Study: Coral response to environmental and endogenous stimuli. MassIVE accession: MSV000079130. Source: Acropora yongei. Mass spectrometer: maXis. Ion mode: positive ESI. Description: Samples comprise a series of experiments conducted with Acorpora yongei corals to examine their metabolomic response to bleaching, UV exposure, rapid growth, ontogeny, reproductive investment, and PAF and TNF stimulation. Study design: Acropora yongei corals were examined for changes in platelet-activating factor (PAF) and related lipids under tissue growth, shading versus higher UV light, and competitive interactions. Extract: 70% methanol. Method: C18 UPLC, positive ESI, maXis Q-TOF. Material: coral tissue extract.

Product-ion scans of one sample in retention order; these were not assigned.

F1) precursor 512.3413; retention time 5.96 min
idx	m/z	相対強度
1	104.1081	100
2	106.1102	13
3	108.0916	12
4	132.1010	31
5	203.1398	11
6	209.1573	12
7	252.1567	11
8	266.1656	11
9	314.2068	14
10	337.8988	11
11	358.9293	11
12	399.2439	12
13	410.8267	12
14	455.2361	12

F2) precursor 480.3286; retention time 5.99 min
idx	m/z	相対強度
1	104.1069	90
2	105.1101	16
3	123.0383	11
4	124.9993	14
5	137.0986	11
6	184.0744	100
7	186.0797	10
8	240.9143	10
9	310.2576	10
10	324.1689	9
11	342.8184	9
12	387.8970	9
13	461.2896	12
14	462.3502	10

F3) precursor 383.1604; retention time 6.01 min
idx	m/z	相対強度
1	105.0724	39
2	107.0882	29
3	109.0287	27
4	124.9930	26
5	131.0043	53
6	133.1031	42
7	190.1695	32
8	198.1163	28
9	201.0036	33
10	221.1227	49
11	228.0577	42
12	293.0560	56
13	302.1450	100
14	311.0640	30

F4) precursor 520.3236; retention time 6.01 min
idx	m/z	相対強度
1	104.1085	11
2	124.9974	10
3	184.0734	100
4	185.0797	20
5	265.1856	11
6	266.0419	12
7	291.1470	11
8	322.1473	12
9	329.2478	12
10	351.0956	12
11	370.8883	11
12	377.2237	13
13	383.2089	12
14	417.1591	11

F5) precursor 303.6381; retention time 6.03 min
idx	m/z	相対強度
1	97.1030	20
2	104.1093	53
3	109.1030	23
4	121.0246	20
5	124.9984	35
6	166.0653	34
7	181.0263	29
8	184.0742	79
9	185.0795	30
10	192.0439	21
11	192.9599	24
12	212.2396	28
13	240.1021	100
14	265.2539	20

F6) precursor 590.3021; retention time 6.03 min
idx	m/z	相対強度
1	135.1212	10
2	146.9836	96
3	175.1477	13
4	184.0826	7
5	257.0531	7
6	316.1959	7
7	385.2727	41
8	386.2860	11
9	405.3009	11
10	407.2567	60
11	408.2598	23
12	503.2712	7
13	531.2499	100
14	532.2533	31

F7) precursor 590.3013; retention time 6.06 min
idx	m/z	相対強度
1	146.9840	78
2	166.0922	15
3	184.0785	16
4	347.1212	16
5	385.2783	47
6	405.3096	21
7	406.2932	25
8	407.2553	31
9	407.3187	15
10	408.2671	16
11	531.2514	100
12	531.3188	19
13	532.2537	24
14	533.2563	18

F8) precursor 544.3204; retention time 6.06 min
idx	m/z	相対強度
1	95.0121	9
2	104.1053	21
3	121.1013	10
4	167.0683	10
5	179.1080	11
6	179.1426	11
7	184.0738	100
8	337.2748	11
9	359.8989	9
10	396.0017	10
11	442.9928	11
12	483.2513	40
13	484.2360	13
14	505.2408	22

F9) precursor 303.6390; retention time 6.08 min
idx	m/z	相対強度
1	104.1065	61
2	112.9911	49
3	119.0845	32
4	124.9992	56
5	131.0857	31
6	139.0341	37
7	157.0185	21
8	158.0393	21
9	163.0134	28
10	180.9572	28
11	184.0734	100
12	210.9687	32
13	228.9774	30
14	240.0996	25

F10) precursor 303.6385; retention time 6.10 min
idx	m/z	相対強度
1	104.1076	71
2	112.9917	26
3	124.9995	15
4	136.9341	18
5	162.9450	23
6	166.0622	22
7	180.9576	22
8	184.0725	100
9	185.0786	17
10	192.9572	35
11	210.9707	23
12	212.2368	23
13	240.0990	39
14	265.1052	23

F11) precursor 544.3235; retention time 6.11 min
idx	m/z	相対強度
1	104.1067	53
2	106.9894	3
3	124.9997	4
4	183.0498	4
5	184.0747	100
6	185.0782	5
7	258.1145	7
8	432.0819	3
9	460.4991	4
10	483.2526	4
11	484.2609	3
12	499.1632	3
13	526.3291	6

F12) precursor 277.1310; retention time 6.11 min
idx	m/z	相対強度
1	107.0820	18
2	118.0307	19
3	128.0239	18
4	130.0721	21
5	131.0021	100
6	134.9585	21
7	138.0276	21
8	147.0325	18
9	148.0458	22
10	156.0366	83
11	157.0369	19
12	163.1506	20
13	181.1002	19
14	271.1071	20

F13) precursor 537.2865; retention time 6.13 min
idx	m/z	相対強度
1	104.1099	100
2	132.1020	90
3	133.0992	93
4	135.0048	86
5	185.0370	89
6	240.1026	93
7	240.9185	87
8	328.1368	99
9	359.9742	87
10	394.8577	94
11	413.2462	99
12	443.3277	93
13	534.3066	86
14	535.3405	86

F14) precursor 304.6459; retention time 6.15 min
idx	m/z	相対強度
1	91.0549	22
2	104.1084	26
3	112.9901	21
4	121.1032	32
5	124.9981	42
6	136.9299	28
7	145.1021	20
8	158.9855	20
9	167.9178	17
10	180.9551	26
11	184.0759	100
12	212.2360	24
13	221.2007	19
14	240.1013	69

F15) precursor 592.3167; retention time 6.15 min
idx	m/z	相対強度
1	104.1088	30
2	107.9672	13
3	139.1144	8
4	146.9819	100
5	175.1426	8
6	207.9975	23
7	387.2913	41
8	388.2913	21
9	409.2721	31
10	531.2408	18
11	533.2626	59
12	534.2632	37
13	535.2629	9
14	590.3142	8

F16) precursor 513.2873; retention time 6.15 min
idx	m/z	相対強度
1	107.9672	73
2	163.1509	72
3	191.1916	87
4	201.1304	75
5	213.1476	100
6	238.0835	72
7	243.2112	73
8	261.2255	63
9	289.0258	94
10	296.2088	82
11	329.8942	63
12	353.2689	80
13	483.8485	67
14	487.7832	69

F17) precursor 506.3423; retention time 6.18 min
idx	m/z	相対強度
1	104.1074	100
2	113.0634	18
3	181.0866	18
4	184.0740	61
5	191.0651	23
6	203.1308	20
7	279.0680	18
8	315.1735	19
9	327.8804	17
10	341.0919	20
11	344.0534	23
12	345.1617	18
13	409.1776	18
14	447.3083	18

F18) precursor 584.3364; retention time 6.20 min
idx	m/z	相対強度
1	147.0820	7
2	300.6717	11
3	334.8871	6
4	353.0188	7
5	364.1128	7
6	367.1894	14
7	436.2077	6
8	481.2550	16
9	482.2646	11
10	506.3070	6
11	525.2819	100
12	526.2841	36
13	527.2940	7
14	528.2776	10

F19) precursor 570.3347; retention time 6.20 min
idx	m/z	相対強度
1	104.1073	18
2	106.0514	8
3	146.9864	7
4	173.0207	12
5	184.0746	100
6	185.0790	13
7	258.1122	11
8	260.0578	10
9	313.2477	6
10	353.2993	5
11	381.1883	5
12	387.2901	15
13	509.2855	6
14	568.3309	5

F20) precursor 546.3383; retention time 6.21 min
idx	m/z	相対強度
1	106.0466	9
2	125.0019	11
3	136.1170	10
4	161.1333	9
5	184.0751	100
6	185.0798	20
7	186.0779	8
8	201.1645	9
9	251.0862	10
10	323.1555	8
11	363.2968	14
12	433.1166	8
13	449.3989	9
14	453.1446	8

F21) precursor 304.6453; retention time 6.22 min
idx	m/z	相対強度
1	92.0596	21
2	98.9870	28
3	104.1091	20
4	124.9998	21
5	136.1194	23
6	162.9470	32
7	184.0734	100
8	192.9541	25
9	210.9645	58
10	212.2353	23
11	220.0543	21
12	228.9784	24
13	240.0988	44
14	266.1147	41

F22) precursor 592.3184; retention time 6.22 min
idx	m/z	相対強度
1	104.1081	43
2	105.1112	11
3	146.9816	18
4	173.0266	8
5	292.1714	6
6	369.2069	8
7	409.2756	10
8	489.2335	11
9	490.2573	6
10	507.2495	36
11	508.2451	13
12	533.2638	100
13	534.2635	44
14	535.2675	10

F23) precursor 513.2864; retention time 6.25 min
idx	m/z	相対強度
1	104.1064	100
2	162.9501	24
3	308.8959	23
4	313.2883	47
5	352.3393	29
6	419.1891	27
7	449.1931	25
8	453.2837	44
9	459.2488	33
10	467.2172	24
11	478.3269	52
12	479.3473	26
13	492.3490	24
14	496.3357	30

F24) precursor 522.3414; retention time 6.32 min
idx	m/z	相対強度
1	92.0825	9
2	123.1068	9
3	184.0746	100
4	185.0781	16
5	236.1492	16
6	281.1202	9
7	315.1635	9
8	351.9095	10
9	385.1857	9
10	423.1807	9
11	446.2660	9
12	478.2653	9
13	490.3281	10
14	504.3426	15

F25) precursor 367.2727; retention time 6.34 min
idx	m/z	相対強度
1	119.0818	28
2	121.0663	23
3	135.0789	27
4	135.1159	25
5	149.0996	25
6	153.1270	54
7	163.1075	28
8	165.1293	29
9	179.1464	100
10	293.2094	42
11	303.2693	60
12	304.2717	24
13	349.2737	45
14	350.2839	25

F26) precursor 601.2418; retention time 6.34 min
idx	m/z	相対強度
1	168.9566	58
2	170.9986	62
3	225.1584	76
4	271.0028	64
5	300.9758	59
6	335.1826	73
7	340.2075	69
8	359.1443	60
9	368.1422	62
10	390.8504	60
11	393.2593	79
12	533.2933	63
13	558.3054	73
14	599.4000	100

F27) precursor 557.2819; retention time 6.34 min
idx	m/z	相対強度
1	109.1048	12
2	119.0861	13
3	137.1354	21
4	155.1832	12
5	196.0854	13
6	239.2421	32
7	241.2358	12
8	257.2516	27
9	288.7188	12
10	313.2738	100
11	314.2787	45
12	480.8034	12
13	505.2156	13
14	555.3136	11

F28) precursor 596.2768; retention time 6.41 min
idx	m/z	相対強度
1	120.9659	12
2	146.9859	6
3	207.9999	100
4	209.0032	14
5	210.0010	5
6	282.9799	9
7	283.0421	4
8	389.3046	40
9	390.3061	11
10	411.2876	11
11	509.2614	10
12	510.2568	6
13	535.2841	8
14	594.3680	4

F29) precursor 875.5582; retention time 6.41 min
idx	m/z	相対強度
1	107.9654	9
2	152.0471	10
3	285.3067	12
4	286.3026	10
5	299.1934	10
6	319.1614	11
7	371.2108	10
8	389.3017	11
9	390.3013	10
10	438.2982	100
11	439.3019	44
12	561.2952	10
13	590.3377	12
14	635.2348	10

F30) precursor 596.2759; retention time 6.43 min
idx	m/z	相対強度
1	104.1065	11
2	120.9671	14
3	146.9803	20
4	184.0741	9
5	207.9995	100
6	389.3074	32
7	390.3078	17
8	391.3142	14
9	411.2888	24
10	505.2049	18
11	509.2600	9
12	510.2631	10
13	535.2808	15
14	536.2889	16

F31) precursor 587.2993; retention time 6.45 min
idx	m/z	相対強度
1	169.0985	85
2	175.1452	86
3	184.0714	75
4	265.0914	100
5	267.1302	77
6	281.1396	86
7	289.2228	75
8	295.2026	86
9	393.2650	97
10	410.9063	74
11	454.8316	77
12	474.7773	83
13	483.1352	75
14	542.3145	75

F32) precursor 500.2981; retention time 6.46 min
idx	m/z	相対強度
1	106.0659	84
2	107.0607	24
3	124.0758	100
4	124.1244	19
5	125.0006	49
6	158.9654	17
7	181.0285	26
8	186.0334	28
9	204.0428	51
10	260.0685	48
11	261.0694	29
12	443.2766	17
13	445.2680	18
14	498.3827	17

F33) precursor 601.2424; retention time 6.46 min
idx	m/z	相対強度
1	193.0867	83
2	230.9431	78
3	249.1880	71
4	254.1573	100
5	322.2113	81
6	347.2649	75
7	396.9240	79
8	398.2454	83
9	412.2185	74
10	431.2750	82
11	563.2900	86
12	582.2456	83
13	587.3325	76
14	598.3659	78

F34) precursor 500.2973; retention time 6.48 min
idx	m/z	相対強度
1	105.1161	20
2	106.0656	80
3	119.0859	21
4	124.0761	100
5	135.0047	21
6	142.9836	22
7	186.0328	20
8	204.0437	43
9	222.8972	19
10	247.0659	22
11	260.0656	26
12	261.0754	22
13	337.1488	19
14	361.1659	18

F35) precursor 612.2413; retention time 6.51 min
idx	m/z	相対強度
1	179.1103	14
2	259.1374	11
3	339.1945	10
4	342.0667	12
5	371.2194	22
6	429.2937	12
7	442.1463	11
8	464.8221	11
9	507.2146	100
10	508.2220	22
11	525.2273	60
12	526.2454	21
13	528.2762	11
14	602.8827	11

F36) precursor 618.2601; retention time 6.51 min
idx	m/z	相対強度
1	181.0867	13
2	216.9875	24
3	265.9996	13
4	289.1850	13
5	381.1920	13
6	389.3089	22
7	407.4365	14
8	419.8174	13
9	457.3650	17
10	513.2360	50
11	514.2389	24
12	515.6954	15
13	531.2452	100
14	532.2529	23

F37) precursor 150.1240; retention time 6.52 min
idx	m/z	相対強度
1	119.0727	4
2	120.0815	22
3	121.0825	3
4	134.0971	54
5	135.1042	100
6	136.1072	15
7	150.1276	18

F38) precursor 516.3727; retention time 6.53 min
idx	m/z	相対強度
1	104.1070	100
2	132.1043	27
3	140.9159	25
4	181.0383	38
5	209.0762	26
6	215.0432	30
7	232.1058	28
8	312.1457	26
9	353.1305	26
10	400.9027	26
11	437.2551	28
12	461.3185	37
13	475.3151	28
14	499.1667	28

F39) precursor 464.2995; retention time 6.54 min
idx	m/z	相対強度
1	95.0845	38
2	111.0788	22
3	135.0000	20
4	138.1327	20
5	139.1145	25
6	156.0334	19
7	292.3036	100
8	293.3026	37
9	295.1105	19
10	310.3051	35
11	352.8691	22
12	373.2683	20
13	390.2769	50
14	446.3116	24

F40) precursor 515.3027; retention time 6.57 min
idx	m/z	相対強度
1	97.0657	92
2	107.9652	68
3	132.1012	70
4	213.0867	88
5	236.0522	93
6	253.1021	68
7	259.0787	80
8	264.2984	100
9	293.1992	82
10	322.6690	83
11	322.8800	87
12	364.8650	74
13	395.0591	74
14	513.2850	72

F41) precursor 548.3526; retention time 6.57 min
idx	m/z	相対強度
1	104.1071	33
2	107.9714	25
3	145.0064	18
4	184.0750	100
5	185.0803	20
6	234.9100	22
7	277.1697	19
8	279.1546	18
9	281.9146	18
10	365.3018	26
11	377.1696	24
12	423.3071	21
13	480.8987	21
14	545.3503	26

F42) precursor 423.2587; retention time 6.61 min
idx	m/z	相対強度
1	186.0589	17
2	208.1481	20
3	213.0433	16
4	240.9204	25
5	304.2227	16
6	318.0564	16
7	335.1876	21
8	336.1911	28
9	336.2237	17
10	359.1929	16
11	362.2697	17
12	389.2684	100
13	390.2690	27
14	405.2585	16

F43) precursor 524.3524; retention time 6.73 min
idx	m/z	相対強度
1	124.9996	16
2	138.0698	11
3	155.0135	11
4	184.0737	100
5	185.0759	26
6	193.0816	10
7	297.8455	10
8	331.1758	10
9	333.2397	12
10	343.2830	12
11	354.1118	12
12	358.9292	11
13	423.3199	12
14	435.3231	11

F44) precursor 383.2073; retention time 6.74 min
idx	m/z	相対強度
1	107.0842	12
2	117.0663	15
3	137.1313	13
4	151.0793	15
5	225.0807	14
6	245.1430	12
7	257.1120	15
8	284.9941	15
9	309.1674	16
10	311.1171	13
11	324.3261	100
12	324.3733	13
13	324.9184	18
14	325.3345	13

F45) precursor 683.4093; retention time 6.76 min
idx	m/z	相対強度
1	107.9696	74
2	128.0443	89
3	211.0932	100
4	278.1088	95
5	311.1909	79
6	349.2381	92
7	371.1911	98
8	373.2231	97
9	385.2017	82
10	389.3295	74
11	391.2206	84
12	394.9572	90
13	521.3842	92
14	638.1077	76

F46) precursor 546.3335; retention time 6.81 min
idx	m/z	相対強度
1	104.1067	70
2	139.0748	8
3	146.9807	13
4	285.1083	8
5	341.3038	25
6	373.2381	7
7	443.2662	8
8	453.1874	8
9	461.2613	9
10	487.2787	100
11	488.2899	38
12	489.0950	7
13	489.2839	11
14	543.3126	8

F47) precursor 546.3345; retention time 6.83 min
idx	m/z	相対強度
1	104.1071	54
2	105.1114	10
3	146.9803	14
4	184.0717	10
5	208.0009	9
6	223.0993	10
7	270.3145	7
8	271.3232	8
9	341.3077	13
10	403.1738	7
11	443.2489	12
12	461.2674	21
13	487.2818	100
14	488.2851	17

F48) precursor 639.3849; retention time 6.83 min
idx	m/z	相対強度
1	114.0582	72
2	185.0802	75
3	195.1193	72
4	196.1715	76
5	235.1663	93
6	249.1191	81
7	283.1155	71
8	337.2220	100
9	363.2475	82
10	511.0692	71
11	523.2114	85
12	535.2626	85
13	550.3453	91
14	578.3918	96

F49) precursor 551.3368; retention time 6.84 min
idx	m/z	相対強度
1	104.1060	13
2	124.9975	15
3	137.1312	14
4	155.1893	13
5	184.0740	100
6	185.0793	30
7	207.9951	14
8	281.1366	13
9	341.2990	14
10	365.3055	14
11	367.3233	21
12	437.3098	13
13	461.2688	23
14	549.3312	14

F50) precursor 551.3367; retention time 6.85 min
idx	m/z	相対強度
1	104.1087	38
2	109.0704	32
3	181.0817	35
4	184.0756	100
5	193.1979	33
6	228.9368	29
7	253.0867	36
8	291.2401	36
9	316.9752	30
10	333.1635	29
11	349.1710	33
12	350.8241	33
13	365.1432	31
14	489.2911	38

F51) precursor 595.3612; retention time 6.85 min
idx	m/z	相対強度
1	184.0692	100
2	216.1191	43
3	226.9478	49
4	254.1072	45
5	295.1521	46
6	310.9032	44
7	361.2692	44
8	397.2304	43
9	404.3181	44
10	418.7587	43
11	438.8183	53
12	442.2267	43
13	461.3199	52
14	502.1740	44

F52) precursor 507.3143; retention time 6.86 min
idx	m/z	相対強度
1	97.0678	91
2	104.1127	80
3	119.0231	100
4	123.0848	76
5	185.0831	99
6	238.1486	77
7	257.0916	86
8	277.1768	83
9	290.1814	83
10	295.1521	76
11	339.2831	91
12	355.2139	93
13	421.2189	76
14	505.3491	76

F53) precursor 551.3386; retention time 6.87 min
idx	m/z	相対強度
1	165.0861	54
2	166.0592	57
3	184.0758	91
4	185.0780	67
5	238.1090	53
6	238.1858	51
7	249.1859	65
8	291.2372	53
9	295.1457	57
10	308.2180	53
11	363.2144	100
12	365.2996	54
13	405.2556	57
14	503.3527	55

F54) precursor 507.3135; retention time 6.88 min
idx	m/z	相対強度
1	184.0857	88
2	219.1080	76
3	233.0051	79
4	263.1390	86
5	305.2136	93
6	354.8469	74
7	357.1524	78
8	371.1655	96
9	372.2129	82
10	391.1304	72
11	401.3110	79
12	446.2836	74
13	502.8215	96
14	505.2979	100

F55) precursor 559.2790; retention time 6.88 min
idx	m/z	相対強度
1	167.1454	23
2	173.0243	19
3	195.0041	100
4	235.1334	19
5	297.2590	19
6	323.1099	20
7	363.2223	33
8	365.3065	32
9	367.2268	21
10	373.2311	24
11	376.2013	19
12	393.1127	19
13	451.4951	27
14	556.3752	19

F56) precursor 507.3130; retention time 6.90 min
idx	m/z	相対強度
1	177.1214	100
2	185.1158	95
3	249.1040	77
4	275.1464	94
5	335.2193	79
6	373.2113	79
7	381.1930	92
8	422.8210	100
9	432.3185	82
10	448.2740	84
11	449.2479	82
12	449.2943	86
13	461.3287	79
14	505.3262	89

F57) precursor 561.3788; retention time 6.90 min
idx	m/z	相対強度
1	109.1049	50
2	163.1508	47
3	179.9774	50
4	193.0874	55
5	195.0008	50
6	207.2078	47
7	290.9178	51
8	315.2727	50
9	365.3184	52
10	366.3120	57
11	389.2998	100
12	423.0338	49
13	489.3332	51
14	510.2923	47

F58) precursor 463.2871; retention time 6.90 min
idx	m/z	相対強度
1	131.0821	26
2	142.0606	32
3	171.0273	24
4	209.0510	25
5	294.3167	100
6	295.3214	33
7	312.3268	54
8	335.1865	26
9	340.1820	24
10	377.1975	30
11	381.1891	34
12	391.2167	29
13	391.3387	25
14	392.2912	38

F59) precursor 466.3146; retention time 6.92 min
idx	m/z	相対強度
1	155.0103	11
2	197.0813	4
3	198.0575	4
4	283.2393	4
5	294.3168	100
6	295.3209	30
7	296.3206	4
8	312.3262	22
9	313.3272	6
10	313.3709	3
11	392.2963	13
12	448.3163	14
13	463.3023	4
14	464.3105	7

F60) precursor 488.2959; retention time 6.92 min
idx	m/z	相対強度
1	120.9628	8
2	145.9968	22
3	160.9969	9
4	176.9940	79
5	177.9962	7
6	195.0004	12
7	340.2730	10
8	365.3085	9
9	415.3117	8
10	427.2600	17
11	445.2675	100
12	446.2716	26
13	447.2769	11
14	488.2952	9

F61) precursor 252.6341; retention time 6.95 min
idx	m/z	相対強度
1	118.9196	59
2	119.9301	19
3	123.0781	17
4	124.0182	17
5	136.9316	100
6	140.9262	14
7	154.9427	41
8	169.0988	14
9	172.9552	16
10	174.9559	14
11	180.9610	17
12	201.1251	15
13	230.9926	16
14	235.1570	14

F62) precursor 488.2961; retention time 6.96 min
idx	m/z	相対強度
1	120.9696	8
2	145.9977	9
3	176.9941	64
4	177.9973	6
5	195.0057	16
6	295.3234	3
7	309.2214	3
8	365.3017	9
9	427.2598	13
10	428.2670	3
11	445.2695	100
12	446.2756	20
13	447.2787	8
14	479.2386	5

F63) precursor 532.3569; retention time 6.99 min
idx	m/z	相対強度
1	99.0465	12
2	104.1086	48
3	124.0805	12
4	169.0886	11
5	236.9953	11
6	300.9967	11
7	330.9805	11
8	339.9104	11
9	416.1444	11
10	435.2157	11
11	464.8661	14
12	471.2815	22
13	473.3002	100
14	474.3065	29

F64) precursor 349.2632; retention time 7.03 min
idx	m/z	相対強度
1	109.0649	8
2	109.1027	4
3	123.0804	12
4	151.1457	4
5	167.1400	3
6	179.1442	100
7	180.1474	15
8	193.1597	4
9	293.2089	3

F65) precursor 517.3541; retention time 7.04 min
idx	m/z	相対強度
1	113.0528	65
2	215.0053	57
3	251.1616	61
4	359.2527	59
5	364.8685	77
6	366.0593	78
7	375.2585	80
8	392.1292	59
9	393.2413	100
10	405.2339	64
11	454.8487	58
12	473.2898	59
13	478.1744	60
14	515.1891	73

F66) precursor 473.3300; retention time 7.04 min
idx	m/z	相対強度
1	107.9651	50
2	123.0425	100
3	135.0809	46
4	140.9585	51
5	157.0841	54
6	207.1011	53
7	231.1125	47
8	325.3016	48
9	363.1143	54
10	371.2100	48
11	376.2152	45
12	402.2229	49
13	413.2859	48
14	427.2343	50

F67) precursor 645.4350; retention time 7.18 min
idx	m/z	相対強度
1	104.1114	100
2	132.0656	62
3	133.0968	71
4	178.1076	74
5	191.1108	60
6	261.1468	62
7	315.1842	67
8	330.8747	59
9	386.7959	65
10	434.3307	61
11	477.3134	63
12	484.8168	59
13	577.0617	61
14	628.8596	59

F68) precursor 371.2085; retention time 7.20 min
idx	m/z	相対強度
1	107.9715	13
2	117.0705	14
3	128.0599	14
4	129.0685	15
5	169.1013	17
6	195.0721	17
7	245.1164	100
8	246.1220	15
9	271.0611	15
10	316.2346	13
11	324.3263	25
12	330.2497	16
13	340.1447	15
14	356.3283	15

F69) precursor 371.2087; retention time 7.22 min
idx	m/z	相対強度
1	129.0753	11
2	145.1022	12
3	153.0596	11
4	155.0827	8
5	167.0397	8
6	167.0659	9
7	171.1284	10
8	185.1315	9
9	214.9034	10
10	233.1198	9
11	245.1169	100
12	246.1217	20
13	285.2121	10
14	324.3341	11

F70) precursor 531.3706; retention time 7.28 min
idx	m/z	相対強度
1	175.9525	59
2	247.0537	63
3	249.0692	75
4	265.1795	89
5	274.9976	95
6	305.2096	62
7	333.7994	68
8	359.2233	76
9	405.2548	68
10	470.8189	68
11	473.3268	93
12	521.6926	63
13	529.1786	61
14	529.3525	100

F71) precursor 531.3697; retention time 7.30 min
idx	m/z	相対強度
1	104.1086	68
2	120.0827	63
3	203.1765	76
4	265.1015	68
5	283.2997	64
6	289.1142	71
7	352.0100	75
8	352.8730	76
9	375.2860	66
10	383.2193	64
11	433.1747	100
12	450.2853	59
13	461.2424	67
14	476.2796	70

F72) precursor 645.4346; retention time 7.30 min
idx	m/z	相対強度
1	104.1061	100
2	132.1023	60
3	185.0775	69
4	284.2015	80
5	285.9320	61
6	288.9281	73
7	313.1562	73
8	330.2056	69
9	353.1872	64
10	354.2145	60
11	399.2554	84
12	524.5508	61
13	531.3229	70
14	611.7011	73

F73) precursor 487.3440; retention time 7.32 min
idx	m/z	相対強度
1	119.0230	14
2	125.0909	14
3	149.1310	14
4	164.9910	14
5	172.9793	16
6	195.1054	14
7	287.8195	14
8	317.1200	14
9	367.1947	100
10	368.1923	19
11	369.1957	14
12	403.2766	17
13	426.2316	14
14	471.3231	15

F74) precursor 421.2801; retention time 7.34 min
idx	m/z	相対強度
1	91.0542	21
2	92.0577	20
3	112.9964	22
4	120.0458	25
5	146.9928	23
6	150.0244	26
7	156.0386	21
8	163.0719	21
9	365.2191	30
10	367.1992	44
11	403.2815	100
12	404.2896	59
13	405.2949	33
14	419.2108	19

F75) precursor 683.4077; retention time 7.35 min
idx	m/z	相対強度
1	184.0692	14
2	195.9878	13
3	277.1767	13
4	279.1516	15
5	305.1748	12
6	337.1566	13
7	342.1483	12
8	353.2105	100
9	353.2585	11
10	354.2155	20
11	367.1919	13
12	403.2842	17
13	516.0126	14
14	579.3166	13

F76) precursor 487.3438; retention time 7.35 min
idx	m/z	相対強度
1	151.1135	17
2	159.1163	17
3	173.1235	17
4	249.1917	20
5	249.9934	20
6	321.2054	21
7	340.2074	20
8	350.9731	18
9	367.1936	100
10	368.2003	30
11	403.2142	22
12	404.2899	39
13	419.3208	19
14	468.3435	21

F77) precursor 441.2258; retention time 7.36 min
idx	m/z	相対強度
1	117.0728	57
2	132.0980	65
3	173.0582	73
4	199.0423	55
5	236.9341	57
6	245.1931	64
7	295.9289	82
8	310.8963	70
9	312.3297	64
10	331.1109	59
11	353.1579	100
12	357.1897	92
13	393.2110	74
14	434.2033	57

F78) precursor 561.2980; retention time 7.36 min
idx	m/z	相対強度
1	195.0037	100
2	196.0050	10
3	199.1125	8
4	216.9451	7
5	231.0134	7
6	261.1475	8
7	367.3216	28
8	368.3231	12
9	369.1970	8
10	403.2745	7
11	425.2606	10
12	426.2792	7
13	449.3112	9
14	543.3085	8

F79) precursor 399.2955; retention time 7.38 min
idx	m/z	相対強度
1	107.0843	57
2	111.1169	46
3	121.1014	52
4	125.1313	68
5	151.1504	81
6	171.0117	62
7	194.9391	68
8	222.9305	46
9	224.9134	45
10	230.9076	45
11	253.1471	56
12	287.1368	100
13	328.1734	53
14	383.2279	46

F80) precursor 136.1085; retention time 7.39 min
idx	m/z	相対強度
1	92.0540	14
2	103.0555	15
3	106.0663	14
4	118.0642	14
5	119.0688	24
6	120.0836	31
7	121.0892	100
8	122.1087	11
9	134.0983	14
10	136.1120	37

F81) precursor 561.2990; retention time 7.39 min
idx	m/z	相対強度
1	157.0472	11
2	176.9970	10
3	193.0902	10
4	195.0035	100
5	217.9370	10
6	270.0469	12
7	288.9174	13
8	293.0977	11
9	353.8839	11
10	360.8891	10
11	367.3235	37
12	502.3215	12
13	532.3520	12
14	561.3024	11

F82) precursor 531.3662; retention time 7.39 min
idx	m/z	相対強度
1	107.9655	100
2	123.9342	85
3	263.1291	79
4	315.1652	89
5	324.9008	83
6	356.8476	71
7	375.2945	85
8	376.9425	82
9	403.0748	79
10	403.8503	76
11	406.8675	74
12	419.3620	71
13	443.3494	73
14	460.3035	91

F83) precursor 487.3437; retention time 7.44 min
idx	m/z	相対強度
1	125.0976	66
2	203.1820	66
3	210.9684	62
4	333.1884	100
5	361.1415	61
6	401.2659	84
7	401.2978	69
8	411.3022	68
9	428.2636	66
10	431.3188	74
11	435.8045	64
12	471.3165	65
13	471.3755	82
14	485.2903	99

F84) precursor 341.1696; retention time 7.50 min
idx	m/z	相対強度
1	105.0706	54
2	110.9759	58
3	119.0136	61
4	129.0740	55
5	137.0265	61
6	151.0401	39
7	153.0219	100
8	173.0318	41
9	183.0338	46
10	189.0927	40
11	193.0538	78
12	205.0589	50
13	205.1273	39
14	245.0824	45

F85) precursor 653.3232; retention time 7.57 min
idx	m/z	相対強度
1	209.1001	20
2	285.1614	24
3	531.3200	42
4	550.3290	26
5	557.2913	23
6	575.3166	83
7	576.3187	41
8	591.3470	35
9	593.3257	100
10	594.3298	36
11	609.3609	33
12	610.3610	25
13	617.3351	24
14	635.3349	70

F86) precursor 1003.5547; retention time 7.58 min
idx	m/z	相対強度
1	164.0830	30
2	181.0879	13
3	182.0903	16
4	185.0996	13
5	193.0822	27
6	215.1459	17
7	245.1156	32
8	267.1215	13
9	323.1886	14
10	355.2257	18
11	373.2378	100
12	374.2385	50
13	377.1514	27
14	653.3477	22

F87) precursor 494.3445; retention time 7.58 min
idx	m/z	相対強度
1	107.9759	16
2	123.0872	15
3	155.0147	15
4	183.1095	13
5	311.2300	14
6	322.3482	100
7	323.2039	15
8	323.3510	45
9	340.3560	29
10	348.1941	13
11	414.1659	13
12	420.3368	19
13	437.3444	17
14	476.3633	25

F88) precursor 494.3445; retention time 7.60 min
idx	m/z	相対強度
1	104.1066	18
2	109.0974	19
3	132.0864	20
4	158.9633	18
5	193.1259	20
6	202.9413	22
7	242.9234	18
8	291.1978	18
9	309.1721	25
10	318.1738	18
11	322.3501	100
12	323.3474	27
13	340.3506	27
14	420.3452	18

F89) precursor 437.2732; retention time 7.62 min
idx	m/z	相対強度
1	121.1032	26
2	147.0408	21
3	205.1554	29
4	222.1123	20
5	229.1170	30
6	276.0641	25
7	331.1932	25
8	335.0945	26
9	349.2060	34
10	376.2887	22
11	385.2709	19
12	403.2784	100
13	404.2840	47
14	422.2756	26

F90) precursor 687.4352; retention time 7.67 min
idx	m/z	相対強度
1	184.0794	28
2	207.0929	15
3	216.9272	14
4	262.9351	15
5	311.1241	17
6	355.2257	100
7	356.2269	39
8	380.2683	15
9	402.3474	14
10	416.9278	15
11	514.3818	15
12	618.7801	14
13	643.4418	17
14	687.4423	22

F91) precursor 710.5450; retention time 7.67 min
idx	m/z	相対強度
1	225.0807	18
2	226.9496	14
3	287.9751	15
4	288.9181	16
5	302.9191	16
6	337.1199	18
7	353.1237	16
8	355.2252	100
9	378.3352	45
10	379.2448	28
11	379.2910	19
12	379.3474	20
13	380.2361	14
14	572.2441	18
